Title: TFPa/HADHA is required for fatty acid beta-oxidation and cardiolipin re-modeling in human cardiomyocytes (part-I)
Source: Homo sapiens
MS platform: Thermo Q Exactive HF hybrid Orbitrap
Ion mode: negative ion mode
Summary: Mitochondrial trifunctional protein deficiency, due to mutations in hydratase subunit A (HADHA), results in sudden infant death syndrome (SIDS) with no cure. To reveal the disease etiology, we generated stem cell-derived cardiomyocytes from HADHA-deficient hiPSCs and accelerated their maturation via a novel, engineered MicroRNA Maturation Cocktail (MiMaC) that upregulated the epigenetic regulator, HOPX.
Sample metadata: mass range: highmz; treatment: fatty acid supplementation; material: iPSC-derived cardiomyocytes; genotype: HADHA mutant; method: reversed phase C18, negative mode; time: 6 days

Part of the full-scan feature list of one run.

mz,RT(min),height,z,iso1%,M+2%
1539.1904,12.22,2.6e4,-,-,-
1466.0579,12.22,2.6e4,1,97,-
1438.1206,12.22,2.6e4,-,-,-
1299.1004,12.22,2.3e4,-,-,-
1241.0423,12.22,2.3e4,-,-,-
1544.1933,12.22,2.1e4,-,-,-
1404.1387,12.22,1.9e4,-,-,-
1278.9237,12.22,1.8e4,-,-,-
1557.3106,12.22,1.8e4,-,-,-
1530.2299,12.22,1.8e4,-,-,-
1388.0478,12.22,8.6e4,-,-,-
1587.7236,12.22,8.6e4,1,49,-
1522.1771,12.22,7.3e4,-,-,-
1239.0386,12.22,6.9e4,-,-,-
1320.9754,12.22,4.0e4,1,93,-
1546.2458,12.22,3.8e4,-,-,-
1362.0174,12.22,3.6e4,1,110,-
1502.2067,12.22,3.2e4,1,123,-
1210.2781,12.22,3.1e4,-,-,-
1252.9692,12.22,3.0e4,-,-,-
1217.9681,12.22,2.9e4,-,-,-
1524.1850,12.22,2.4e4,-,-,-
1425.1268,12.22,2.3e4,-,-,-
1310.9154,12.22,2.3e4,-,-,-
1352.9944,12.22,2.2e4,1,66,-
1719.3454,12.22,2.1e4,-,-,-
1338.3635,12.22,2.0e4,-,-,-
1359.0659,12.22,2.0e4,-,-,-
1496.1427,12.22,1.9e4,-,-,-
1330.2823,12.22,1.9e4,-,-,-
1440.1241,12.22,1.8e4,-,-,-
1394.2505,12.23,1.0e5,1,118,66
1544.2433,12.23,3.0e4,-,-,-
1505.1956,12.23,2.1e4,-,-,-
1317.0136,12.24,7.6e4,-,-,-
1294.3372,12.24,2.4e4,1,88,-
1364.0741,12.24,1.0e5,-,-,-
1438.2762,12.24,4.9e4,1,103,-
1435.1354,12.24,4.9e4,-,-,-
1319.0326,12.24,4.5e4,-,-,-
1523.1834,12.24,4.1e4,-,-,-
1643.3588,12.24,2.7e4,1,87,-
1393.0891,12.24,2.4e4,-,-,-
1495.1227,12.24,1.9e4,-,-,-
1666.3916,12.25,8.1e4,-,-,-
1600.7359,12.25,5.1e4,-,-,-
1224.2948,12.25,4.3e4,1,66,31
1302.0594,12.25,3.2e4,-,-,-
1424.2608,12.25,2.5e4,1,109,-
1547.2325,12.25,2.5e4,-,-,-
1211.2828,12.25,2.3e4,-,-,-
1531.2314,12.25,2.0e4,-,-,-
1463.1593,12.25,1.9e4,-,-,-
1212.2187,12.25,1.8e4,1,66,86
1338.3760,12.25,1.7e4,1,93,-
1520.1710,12.26,1.3e5,-,-,-
1519.1674,12.26,7.7e4,-,-,-
1390.0500,12.26,6.0e4,-,-,-
1477.1191,12.26,5.1e4,1,129,-
1238.3140,12.26,4.9e4,1,79,31
1411.1113,12.26,4.7e4,-,-,-
1613.2742,12.26,3.9e4,-,-,-
1614.7511,12.26,3.0e4,1,123,-
1547.2079,12.26,2.8e4,-,-,-
1664.5452,12.26,2.4e4,1,104,59
1574.7104,12.26,2.4e4,-,-,-
1746.3737,12.26,2.2e4,-,-,-
1637.5121,12.26,2.1e4,-,-,-
1704.3383,12.26,2.0e4,-,-,-
1557.1308,12.26,1.9e4,-,-,-
1470.0744,12.26,1.7e4,-,-,-
1264.3245,12.26,4.6e4,-,-,-
1538.1861,12.26,3.4e4,-,-,-
1298.0982,12.26,2.1e4,-,-,-
1489.2097,12.26,2.0e4,-,-,-
1228.2161,12.26,1.9e4,1,87,-
1238.0384,12.27,6.0e4,-,-,-
1446.1830,12.27,4.7e4,-,-,-
1240.0408,12.27,4.1e4,-,-,-
1298.0073,12.27,2.7e4,1,100,-
1337.3890,12.27,2.4e4,-,-,-
1497.1508,12.27,1.9e4,-,-,-
1381.4119,12.27,1.8e4,-,-,-
1487.0927,12.27,1.7e4,-,-,-
1320.0524,12.27,5.3e4,-,-,-
1215.9661,12.27,3.7e4,-,-,-
1252.3260,12.27,2.8e4,-,-,-
1721.3622,12.27,2.5e4,-,-,-
1322.3675,12.27,1.9e4,1,79,-
1316.3182,12.27,1.9e4,1,69,-
1599.1637,12.27,1.8e4,1,95,90
1311.0839,12.27,1.8e4,1,71,-
1424.0410,12.27,1.7e4,1,85,-
1485.0995,12.27,1.7e4,-,-,-
1295.0301,12.27,9.2e4,1,45,23
1402.1330,12.27,7.4e4,-,-,-
1343.1083,12.27,3.6e4,-,-,-
1232.9879,12.27,3.0e4,-,-,-
1468.0750,12.27,2.6e4,-,-,-
1256.2488,12.27,2.3e4,-,-,-
1261.0610,12.27,2.1e4,-,-,-
1505.1492,12.27,2.0e4,-,-,-
1312.3121,12.27,1.7e4,-,-,-
1365.0743,12.28,1.2e5,-,-,-
1230.9839,12.28,7.7e4,-,-,-
1669.3953,12.28,5.8e4,-,-,-
1628.7681,12.28,5.5e4,-,-,-
1391.0610,12.28,4.7e4,-,-,-
1265.3282,12.28,4.5e4,-,-,-
1284.0814,12.28,3.7e4,-,-,-
1381.0047,12.28,3.4e4,1,70,-
1267.3464,12.28,3.2e4,-,-,-
1412.1023,12.28,3.1e4,1,61,-
1280.0009,12.28,2.9e4,-,-,-
1703.3353,12.28,2.8e4,-,-,-
1236.2946,12.28,2.7e4,-,-,-
1727.3558,12.28,2.4e4,-,-,-
1322.0534,12.28,2.4e4,-,-,-
1503.1421,12.28,2.4e4,-,-,-
1336.3853,12.28,2.4e4,-,-,-
1631.7743,12.28,2.1e4,-,-,-
1213.2243,12.28,2.1e4,-,-,-
1486.0962,12.28,1.8e4,-,-,-
1302.3149,12.28,1.8e4,-,-,-
1834.4422,12.28,1.7e4,-,-,-
1350.4024,12.28,1.7e4,-,-,-
1462.3128,12.28,2.4e4,1,112,80
1301.0643,12.28,1.8e4,-,-,-
1278.3406,12.28,2.1e4,-,-,-
1369.0660,12.28,1.9e4,-,-,-
1366.0704,12.30,1.2e5,1,64,38
1433.1081,12.30,1.1e5,1,68,-
1229.9806,12.30,7.5e4,-,-,-
1643.7872,12.30,7.2e4,-,-,-
1629.7706,12.30,6.4e4,1,72,-
1626.3469,12.30,5.6e4,-,-,-
1231.9855,12.30,5.4e4,-,-,-
1316.0777,12.30,5.0e4,1,93,70
1321.0548,12.30,4.7e4,-,-,-
1306.3717,12.30,4.5e4,1,86,-
1266.3415,12.30,4.4e4,-,-,-
1280.3587,12.30,3.8e4,1,93,42
1453.1468,12.30,3.7e4,-,-,-
1392.0821,12.30,3.6e4,-,-,-
1436.1332,12.30,3.3e4,1,71,-
1702.3354,12.30,3.2e4,-,-,-
1612.2717,12.30,3.1e4,-,-,-
1342.1066,12.30,3.1e4,-,-,-
1344.1134,12.30,2.8e4,-,-,-
1461.1632,12.30,2.8e4,1,93,-
1416.1489,12.30,2.7e4,-,-,-
1339.0562,12.30,2.5e4,1,61,-
1253.3349,12.30,2.4e4,-,-,-
1564.2033,12.30,2.3e4,-,-,-
1426.1273,12.30,2.2e4,1,47,-
1279.3424,12.30,2.2e4,-,-,-
1728.3558,12.30,2.1e4,-,-,-
1866.5686,12.30,2.1e4,-,-,-
1726.3553,12.30,2.1e4,-,-,-
1447.1722,12.30,1.9e4,-,-,-
1505.1944,12.30,1.7e4,-,-,-
1216.9683,12.30,3.8e4,-,-,-
1502.2130,12.30,3.2e4,-,-,-
1356.1208,12.30,3.2e4,1,106,-
1670.3947,12.30,3.0e4,1,56,-
1504.2135,12.30,3.0e4,-,-,-
1208.2625,12.30,2.8e4,-,-,-
1285.2820,12.30,2.4e4,-,-,-
1616.7588,12.30,2.3e4,-,-,-
1353.1262,12.30,2.2e4,-,-,-
1498.3519,12.30,2.2e4,-,-,-
1270.2672,12.30,2.1e4,-,-,-
1240.2440,12.30,2.1e4,1,87,-
1323.3982,12.30,2.0e4,-,-,-
1548.2193,12.30,2.0e4,1,96,-
1378.4298,12.30,2.0e4,1,112,108
1304.0593,12.30,1.9e4,-,-,-
1386.3926,12.30,1.7e4,-,-,-
1512.3483,12.31,7.2e4,1,44,-
1644.7908,12.31,4.5e4,-,-,-
1308.3878,12.31,3.8e4,-,-,-
1460.1554,12.31,2.7e4,-,-,-
1572.3206,12.31,2.5e4,-,-,-
1338.0519,12.31,2.2e4,-,-,-
1505.1568,12.31,2.1e4,-,-,-
1299.2987,12.31,2.0e4,-,-,-
1423.0507,12.31,1.9e4,-,-,-
1394.4327,12.31,1.8e4,-,-,-
1729.3611,12.31,1.8e4,-,-,-
1271.2642,12.31,1.8e4,1,97,-
1209.2643,12.31,2.7e4,-,-,-
1254.2624,12.31,2.2e4,-,-,-
1294.3731,12.32,2.9e4,1,92,-
1298.2997,12.32,2.0e4,-,-,-
1258.2547,12.32,1.8e4,-,-,-
1255.2699,12.32,1.7e4,-,-,-
1642.7847,12.32,5.4e4,-,-,-
1657.8040,12.32,3.2e4,-,-,-
1237.2963,12.32,2.3e4,-,-,-
1284.2812,12.32,2.3e4,-,-,-
1286.2874,12.32,2.1e4,-,-,-
1645.7940,12.32,2.0e4,-,-,-
1300.3051,12.32,2.0e4,-,-,-
1352.1276,12.32,1.8e4,-,-,-
1323.4114,12.33,3.1e4,-,-,-
1320.3916,12.33,1.7e4,-,-,-
1322.4067,12.33,4.2e4,-,-,-
1421.4829,12.33,2.1e4,1,96,-
1348.4200,12.34,3.4e4,1,115,-
1562.4012,12.35,3.5e4,1,134,65
1283.2981,12.35,2.0e4,-,-,-
1464.5201,12.35,1.8e4,-,-,-
1576.4178,12.35,7.5e4,1,138,79
1671.8192,12.35,6.1e4,-,-,-
1867.5700,12.35,2.8e4,-,-,-
1309.3934,12.35,2.6e4,-,-,-
1336.4202,12.35,2.3e4,1,85,-
1250.3073,12.35,2.1e4,1,108,-
1313.3127,12.35,1.9e4,-,-,-
1363.4413,12.35,1.9e4,-,-,-
1327.3300,12.35,1.8e4,-,-,-
1350.4347,12.35,3.2e4,-,-,-
1673.8271,12.35,1.8e4,-,-,-
1544.2626,12.36,2.7e4,-,-,-
1328.3343,12.37,2.3e4,-,-,-
1282.2885,12.37,2.0e4,-,-,-
1685.8343,12.37,6.2e4,-,-,-
1228.2513,12.37,5.1e4,1,100,-
1849.5593,12.37,3.8e4,-,-,-
1214.2358,12.37,3.0e4,1,104,-
1351.4398,12.37,2.6e4,-,-,-
1642.3567,12.37,2.3e4,-,-,-
1656.7997,12.37,2.3e4,-,-,-
1445.1809,12.37,9.7e4,-,-,-
1487.2277,12.37,9.2e4,-,-,-
1242.2668,12.37,5.3e4,-,-,-
1670.8157,12.37,4.7e4,-,-,-
1672.8239,12.37,3.7e4,-,-,-
1364.4540,12.37,3.5e4,1,89,-
1391.4697,12.37,3.3e4,-,-,-
1658.8083,12.37,2.0e4,-,-,-
1342.3545,12.37,2.0e4,1,78,-
1532.2310,12.37,2.0e4,-,-,-
1355.3613,12.37,1.9e4,-,-,-
1297.3152,12.37,1.9e4,-,-,-
1227.2825,12.37,1.8e4,-,-,-
1687.8440,12.37,1.8e4,-,-,-
1462.5248,12.37,1.7e4,-,-,-
1546.1971,12.37,2.2e4,1,110,-
1369.3793,12.38,1.9e4,-,-,-
1405.4899,12.38,1.8e4,-,-,-
1243.2686,12.38,5.3e4,-,-,-
1684.8309,12.38,5.0e4,-,-,-
1685.4113,12.38,4.5e4,-,-,-
1686.8385,12.38,4.1e4,-,-,-
1488.2281,12.38,3.9e4,-,-,-
1220.2248,12.38,3.3e4,1,89,-
1392.4828,12.38,3.3e4,1,74,-
1206.2093,12.38,3.0e4,1,98,44
1390.4673,12.38,3.0e4,-,-,-
1481.1527,12.38,2.6e4,1,65,-
1720.3624,12.38,2.2e4,-,-,-
1687.4156,12.38,2.2e4,1,47,-
1325.3436,12.38,2.1e4,-,-,-
1379.4729,12.38,2.1e4,1,48,-
1292.3543,12.38,2.0e4,-,-,-
1644.4827,12.38,1.8e4,1,129,102
1356.3723,12.38,1.8e4,-,-,-
1270.2980,12.39,6.8e4,-,-,-
1868.5721,12.39,2.5e4,-,-,-
1254.3100,12.39,2.3e4,1,101,-
1721.3707,12.39,2.2e4,-,-,-
1383.3928,12.39,2.0e4,-,-,-
1256.2818,12.39,4.4e4,1,95,-
1324.3349,12.39,2.5e4,-,-,-
1293.3578,12.39,2.2e4,-,-,-
1338.3549,12.39,1.9e4,-,-,-
1271.3002,12.40,6.4e4,-,-,-
1284.3125,12.40,4.9e4,-,-,-
1248.2556,12.40,3.9e4,-,-,-
1234.2405,12.40,2.4e4,1,82,-
1411.4232,12.40,1.9e4,-,-,-
1219.2423,12.40,1.8e4,-,-,-
1216.2443,12.40,4.4e4,-,-,-
1712.8624,12.40,4.1e4,-,-,-
1230.2569,12.40,3.8e4,-,-,-
1406.5008,12.40,3.2e4,-,-,-
1432.5159,12.40,2.9e4,-,-,-
1378.4657,12.40,2.5e4,-,-,-
1698.8469,12.40,2.2e4,1,138,95
1203.2342,12.40,2.1e4,1,81,45
1268.3296,12.40,2.0e4,1,73,-
1334.4015,12.40,2.0e4,-,-,-
1869.5714,12.40,1.9e4,-,-,-
1368.3782,12.40,1.8e4,-,-,-
1321.3917,12.40,1.8e4,-,-,-
1339.3617,12.40,1.8e4,-,-,-
1713.8658,12.41,5.6e4,-,-,-
1433.5182,12.41,3.4e4,1,85,-
1202.2283,12.41,2.7e4,-,-,-
1231.2619,12.41,2.7e4,-,-,-
1715.8775,12.41,1.8e4,-,-,-
1285.3158,12.42,5.2e4,-,-,-
1298.3283,12.42,4.2e4,1,101,-
1217.2495,12.42,3.8e4,1,75,-
1714.8708,12.42,3.4e4,-,-,-
1249.2581,12.42,3.1e4,1,41,-
1407.5055,12.42,2.9e4,-,-,-
1296.3554,12.42,2.4e4,1,80,-
1335.4056,12.42,2.3e4,-,-,-
1535.2938,12.42,1.9e4,1,63,-
1232.2603,12.42,1.8e4,-,-,-
1312.3441,12.42,5.8e4,-,-,-
1262.2712,12.42,3.3e4,1,85,32
1475.5661,12.42,2.4e4,-,-,-
1310.3764,12.43,1.8e4,-,-,-
1247.2702,12.43,1.9e4,-,-,-
1474.5648,12.44,1.9e4,-,-,-
1313.3466,12.45,6.9e4,-,-,-
1326.3587,12.45,5.6e4,-,-,-
1244.2735,12.45,5.5e4,1,76,64
1272.3032,12.45,5.0e4,-,-,-
1726.8786,12.45,4.8e4,-,-,-
1260.2926,12.45,4.2e4,1,60,-
1290.3016,12.45,3.9e4,1,87,37
1728.8870,12.45,3.9e4,1,44,-
1476.5759,12.45,2.7e4,-,-,-
1448.5472,12.45,2.7e4,1,105,-
1276.2870,12.45,2.5e4,1,80,-
1376.4535,12.45,1.8e4,-,-,-
1258.2898,12.46,5.6e4,1,85,-
1273.3084,12.46,3.2e4,1,74,-
1304.3177,12.46,3.1e4,-,-,-
1226.3299,12.46,1.9e4,-,-,-
1467.4885,12.46,1.8e4,-,-,-
1398.4228,12.46,1.8e4,-,-,-
1395.4264,12.46,1.7e4,-,-,-
1667.3937,12.47,1.2e5,1,77,-
1354.3908,12.47,7.7e4,1,97,65
1286.3199,12.47,7.3e4,1,82,61
1300.3356,12.47,6.6e4,1,84,65
1327.3614,12.47,6.1e4,1,99,-
1368.4039,12.47,5.9e4,1,93,-
1727.8815,12.47,5.8e4,-,-,-
1624.3435,12.47,5.3e4,1,130,-
1314.3493,12.47,4.7e4,1,78,48
1340.3731,12.47,4.4e4,1,116,-
1686.4116,12.47,3.8e4,-,-,-
1332.3485,12.47,3.8e4,1,95,41
1754.9093,12.47,3.7e4,1,147,110
1627.3479,12.47,3.6e4,1,47,-
1544.2480,12.47,3.4e4,1,133,-
1504.2066,12.47,3.2e4,-,-,-
1684.4084,12.47,3.2e4,-,-,-
1850.5604,12.47,3.1e4,1,76,-
1330.3665,12.47,3.1e4,1,74,-
1490.5955,12.47,3.1e4,1,89,52
1305.3199,12.47,2.8e4,1,40,-
1435.5333,12.47,2.4e4,-,-,-
1338.4018,12.47,2.3e4,1,101,-
1722.3797,12.47,2.3e4,-,-,-
1740.8953,12.47,2.3e4,1,136,74
1318.3320,12.47,2.3e4,1,99,-
1516.6107,12.47,2.2e4,1,119,-
1559.6606,12.47,2.2e4,1,91,-
1547.2372,12.47,2.2e4,-,-,-
1477.5799,12.47,2.2e4,-,-,-
1615.2768,12.47,2.2e4,1,82,-
1352.4219,12.47,2.1e4,1,86,-
1468.4954,12.47,2.0e4,-,-,-
1462.5587,12.47,2.0e4,1,95,-
1345.3798,12.47,2.0e4,-,-,-
1835.4449,12.47,2.0e4,-,-,-
1419.5031,12.47,2.0e4,1,116,-
1377.4521,12.47,1.9e4,-,-,-
1440.4659,12.47,1.8e4,1,78,-
1494.5199,12.47,1.8e4,1,94,-
1382.4192,12.47,4.2e4,1,96,-
1346.3658,12.47,3.8e4,1,64,34
1768.9259,12.47,3.6e4,1,144,104
1362.2702,12.47,2.5e4,1,99,57
1848.5566,12.47,2.4e4,-,-,-
1588.2795,12.47,2.0e4,1,124,-
1366.4388,12.47,1.9e4,1,76,-
1381.4495,12.47,1.8e4,-,-,-
1480.5031,12.47,1.8e4,-,-,-
1494.5092,12.47,1.7e4,1,99,-
1533.6430,12.49,1.9e4,-,-,-
1380.4489,12.49,2.0e4,-,-,-
1396.4389,12.50,5.7e4,1,99,-
1360.3786,12.50,1.8e4,1,88,39
1410.4500,12.51,3.8e4,1,125,-
1342.3819,12.51,5.0e4,1,82,63
1329.3712,12.51,4.1e4,-,-,-
1394.2958,12.51,3.9e4,1,96,50
1374.3950,12.51,2.9e4,1,97,-
1357.3999,12.51,2.5e4,1,72,-
1380.2817,12.51,1.8e4,1,105,63
1296.4005,12.52,2.4e4,-,-,-
1388.4114,12.52,2.5e4,1,87,37
